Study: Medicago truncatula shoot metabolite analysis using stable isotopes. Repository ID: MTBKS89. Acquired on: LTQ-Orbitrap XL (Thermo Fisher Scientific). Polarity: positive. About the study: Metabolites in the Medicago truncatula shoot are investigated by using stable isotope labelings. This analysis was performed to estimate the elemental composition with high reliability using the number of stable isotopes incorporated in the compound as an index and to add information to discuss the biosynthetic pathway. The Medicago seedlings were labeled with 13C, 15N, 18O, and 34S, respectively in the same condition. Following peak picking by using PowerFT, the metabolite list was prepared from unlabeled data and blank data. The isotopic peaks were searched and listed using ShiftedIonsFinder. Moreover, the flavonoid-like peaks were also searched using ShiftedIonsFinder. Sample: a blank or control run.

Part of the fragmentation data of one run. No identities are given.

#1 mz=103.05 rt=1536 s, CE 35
large (> 50 %)	81.82 90.72 59.92
small (≤ 15 %)	99.56 102.78 82.60

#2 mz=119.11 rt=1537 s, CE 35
large (> 50 %)	98.48 109.93
medium (15–50 %)	118.93 107.41 69.01 91.10
small (≤ 15 %)	59.89 106.65 99.13 97.11 87.93 116.11 108.10 115.23 110.73 73.07 114.55

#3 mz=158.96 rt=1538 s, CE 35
large (> 50 %)	116.93
medium (15–50 %)	106.92 96.95
small (≤ 15 %)	114.98 146.27 117.87 137.37 91.00 138.24 116.04 129.02 147.13 141.07 114.07 129.98 113.02

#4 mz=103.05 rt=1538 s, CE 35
large (> 50 %)	81.81 59.94 90.70
small (≤ 15 %)	82.50

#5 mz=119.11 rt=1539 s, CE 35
large (> 50 %)	98.54 110.06 107.35
medium (15–50 %)	69.08 118.91 97.85 91.02 60.00
small (≤ 15 %)	108.06 105.03 105.87 96.93 116.25 77.01 85.06 110.76 72.98 78.08 114.78 86.89 101.06

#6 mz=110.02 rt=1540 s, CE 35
large (> 50 %)	89.60
medium (15–50 %)	98.37

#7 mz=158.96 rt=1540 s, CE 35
large (> 50 %)	116.94
medium (15–50 %)	106.92 96.98
small (≤ 15 %)	114.94 137.32 117.99 146.24 90.97 116.17 138.31 128.96 141.05 114.05 131.01 147.30 140.32 150.27 139.17 97.90

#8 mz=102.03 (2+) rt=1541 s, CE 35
large (> 50 %)	81.81 59.90 90.66
small (≤ 15 %)	99.55 111.26 82.49

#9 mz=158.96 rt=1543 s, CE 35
large (> 50 %)	116.92
medium (15–50 %)	106.91 96.93
small (≤ 15 %)	137.35 114.96 117.88 90.90 146.59 138.26 141.08 115.94 147.62 128.98 114.14 148.64 112.95 145.90 139.30 97.94

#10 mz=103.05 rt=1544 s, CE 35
large (> 50 %)	81.82 60.07 90.74
small (≤ 15 %)	59.45

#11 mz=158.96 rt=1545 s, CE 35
large (> 50 %)	116.99
medium (15–50 %)	106.97 96.91
small (≤ 15 %)	114.95 146.49 137.43 116.13 117.93 138.26 128.90 91.05 141.04 147.62 113.98 155.20 97.91 140.16 148.81

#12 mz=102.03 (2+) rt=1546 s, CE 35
large (> 50 %)	81.83 59.93 90.71
small (≤ 15 %)	99.73 102.39 120.70 111.42

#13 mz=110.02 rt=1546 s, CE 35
large (> 50 %)	89.55
medium (15–50 %)	98.36

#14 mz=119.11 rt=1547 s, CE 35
large (> 50 %)	98.38 109.96
medium (15–50 %)	107.38 68.94 90.95 106.75 118.90 59.91
small (≤ 15 %)	110.67 99.11 84.85 108.08 117.11 115.64 101.81 100.45 103.89 105.05 96.93 96.16 116.44 113.03 91.58 73.14 87.36 114.33

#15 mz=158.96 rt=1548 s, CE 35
large (> 50 %)	116.95 107.00
medium (15–50 %)	96.91
small (≤ 15 %)	114.94 91.05 117.97 137.84 115.99 146.60 128.94 138.79 137.09 114.03 141.06 148.68 113.06 140.17 145.76 97.97 147.56 131.17

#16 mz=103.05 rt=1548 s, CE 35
large (> 50 %)	81.81 90.73 59.91
small (≤ 15 %)	99.68 75.10

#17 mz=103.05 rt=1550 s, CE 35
large (> 50 %)	81.52 90.39
small (≤ 15 %)	99.20

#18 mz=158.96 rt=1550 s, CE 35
large (> 50 %)	96.99
medium (15–50 %)	115.06
small (≤ 15 %)	117.90 128.91 116.92 90.94 112.95 147.24 131.09 106.99 137.98 138.61 114.30 141.07 100.95

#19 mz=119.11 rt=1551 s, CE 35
large (> 50 %)	98.44 109.93
medium (15–50 %)	69.10 107.40 91.02 118.91 60.01
small (≤ 15 %)	99.10 115.99 108.02 87.96 101.05 97.25 57.03 72.98 78.87 105.45 100.06

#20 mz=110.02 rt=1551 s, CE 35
large (> 50 %)	89.62
medium (15–50 %)	98.33

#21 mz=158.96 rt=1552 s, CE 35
large (> 50 %)	116.95
medium (15–50 %)	106.95 96.97
small (≤ 15 %)	114.86 117.96 137.37 138.35 128.82 90.90 116.00 146.58 148.89 141.02 113.01 147.46 114.02 145.72 131.09 130.04

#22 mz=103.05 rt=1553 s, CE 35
large (> 50 %)	81.80 59.97 90.69
small (≤ 15 %)	99.08 75.04 82.61 93.89

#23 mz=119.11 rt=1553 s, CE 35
large (> 50 %)	98.59 109.97 107.32
medium (15–50 %)	91.02 118.97 97.89 69.02 59.95
small (≤ 15 %)	100.98 108.03 110.74 116.60 114.26 103.61 72.07 69.92

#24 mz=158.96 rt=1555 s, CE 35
large (> 50 %)	116.96
medium (15–50 %)	106.95 96.93
small (≤ 15 %)	114.95 137.29 117.99 146.28 90.95 138.29 147.32 129.01 116.04 148.67 141.14 114.01 140.12 113.07

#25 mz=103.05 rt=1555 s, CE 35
large (> 50 %)	81.82 60.02 90.74
small (≤ 15 %)	99.49

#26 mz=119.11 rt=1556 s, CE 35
large (> 50 %)	98.35 110.03 107.16
medium (15–50 %)	118.96 69.01 90.98 59.98 108.00
small (≤ 15 %)	99.10 117.03 96.27 84.97 77.17 87.88 103.87 79.63 105.18 102.11

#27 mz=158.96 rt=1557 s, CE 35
large (> 50 %)	116.95 106.95
medium (15–50 %)	96.94
small (≤ 15 %)	114.97 137.35 117.97 146.28 116.13 91.06 138.34 128.92 141.02 112.95 147.30 114.10 140.21

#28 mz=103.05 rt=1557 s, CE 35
large (> 50 %)	81.83 59.98 90.75
small (≤ 15 %)	99.41 82.54

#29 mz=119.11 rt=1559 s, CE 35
large (> 50 %)	109.97 98.45 107.19 69.08
medium (15–50 %)	90.94 97.85 119.00 60.03 99.09 116.00
small (≤ 15 %)	110.64 108.10 84.79 90.24 113.44 100.77 105.48 87.97 96.26 102.07 76.38 99.82 62.94 69.89 93.16 74.97 77.93

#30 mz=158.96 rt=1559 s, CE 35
large (> 50 %)	116.97
medium (15–50 %)	106.96 96.98
small (≤ 15 %)	114.96 137.38 117.93 146.31 90.98 138.34 141.13 147.25 128.99 116.04 114.06 113.01 97.99 140.12

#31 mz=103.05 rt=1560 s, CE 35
large (> 50 %)	81.82 59.91 90.71
small (≤ 15 %)	94.03

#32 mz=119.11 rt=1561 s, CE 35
large (> 50 %)	98.58 109.99 107.24
medium (15–50 %)	69.02 97.88 90.80 119.00 59.97
small (≤ 15 %)	104.58 116.34 91.56 96.69 113.26 110.62 115.00 105.91 107.98 100.15

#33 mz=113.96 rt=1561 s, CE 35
large (> 50 %)	93.38
medium (15–50 %)	102.46 73.01 101.84 86.01 113.64
small (≤ 15 %)	72.01 95.92 104.73 99.27 69.09 57.06 87.10 78.75 85.03 56.18 83.84 81.99 107.75 59.69 91.28 70.10

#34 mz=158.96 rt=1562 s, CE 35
large (> 50 %)	116.89
medium (15–50 %)	106.90 97.00
small (≤ 15 %)	115.06 137.32 146.23 117.95 138.38 147.20 90.88 141.15 128.96 114.13 112.94

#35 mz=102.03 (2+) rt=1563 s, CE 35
large (> 50 %)	81.83 59.97 90.75
small (≤ 15 %)	111.14 99.54

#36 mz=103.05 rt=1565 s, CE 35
large (> 50 %)	81.84 59.96 90.75
small (≤ 15 %)	99.78

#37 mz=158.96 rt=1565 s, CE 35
large (> 50 %)	96.90
medium (15–50 %)	115.03
small (≤ 15 %)	117.91 128.86 90.89 116.97 112.88 107.03 146.78 138.13 130.88 100.87 114.06 72.06

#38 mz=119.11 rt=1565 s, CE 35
large (> 50 %)	98.31 109.94
medium (15–50 %)	107.25 119.06 91.02 69.07 60.02
small (≤ 15 %)	99.13 108.00 116.20 100.99 75.10 76.93 110.74 86.74 95.52

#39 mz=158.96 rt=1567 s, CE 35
large (> 50 %)	116.90
medium (15–50 %)	106.96 97.03
small (≤ 15 %)	115.06 117.94 137.40 146.23 91.00 129.02 141.10 114.08 147.23 138.28 113.06 140.15 148.15

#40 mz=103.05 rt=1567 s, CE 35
large (> 50 %)	81.85 59.96 90.75
small (≤ 15 %)	99.41 91.57 82.57

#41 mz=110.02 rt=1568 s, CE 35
large (> 50 %)	89.55
medium (15–50 %)	98.43

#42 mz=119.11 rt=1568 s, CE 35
large (> 50 %)	98.30 109.99 68.99 91.02
medium (15–50 %)	107.30 118.86 60.07
small (≤ 15 %)	99.08 116.50 104.94 101.09 108.04 100.23 106.32 75.02 87.23 72.99 110.69 96.01 114.10 113.37 78.89 83.18 77.95 84.36 111.93

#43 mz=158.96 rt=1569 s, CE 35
large (> 50 %)	116.97
medium (15–50 %)	106.93 96.92
small (≤ 15 %)	114.92 117.92 137.37 146.23 138.22 90.96 141.12 128.99 116.03 147.26 113.95 112.88 98.01

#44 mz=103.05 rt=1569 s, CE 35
large (> 50 %)	81.83 60.01
medium (15–50 %)	90.93 90.29
small (≤ 15 %)	82.51

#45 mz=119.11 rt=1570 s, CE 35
large (> 50 %)	98.38 109.97
medium (15–50 %)	90.98 107.40 69.02 118.96 60.02
small (≤ 15 %)	99.14 116.15 106.75 56.91 113.17 108.12 86.94 111.86 95.58 105.70 88.16 79.58

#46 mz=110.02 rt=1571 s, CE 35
large (> 50 %)	89.48 98.39

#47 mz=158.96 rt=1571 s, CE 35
large (> 50 %)	116.94
medium (15–50 %)	106.91 96.92
small (≤ 15 %)	115.07 137.29 117.90 90.98 146.52 138.32 114.02 141.06 129.00 112.87 147.52 140.19 98.02 139.33 145.91

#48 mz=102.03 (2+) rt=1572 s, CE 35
large (> 50 %)	81.83 59.91 90.76
small (≤ 15 %)	102.30

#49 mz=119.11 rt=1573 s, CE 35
large (> 50 %)	109.96 98.39 107.24
medium (15–50 %)	118.95 69.03 91.12 60.03 98.99
small (≤ 15 %)	97.29 108.08 115.63 84.98 76.87 111.29 100.39 59.06 74.98 116.78

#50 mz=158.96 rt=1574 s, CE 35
large (> 50 %)	116.92
medium (15–50 %)	106.97 97.00
small (≤ 15 %)	114.99 116.28 117.96 137.33 138.24 146.29 90.91 141.03 147.32 129.02 114.05 97.96 113.07

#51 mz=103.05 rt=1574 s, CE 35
large (> 50 %)	81.82 59.93 90.75
small (≤ 15 %)	99.68
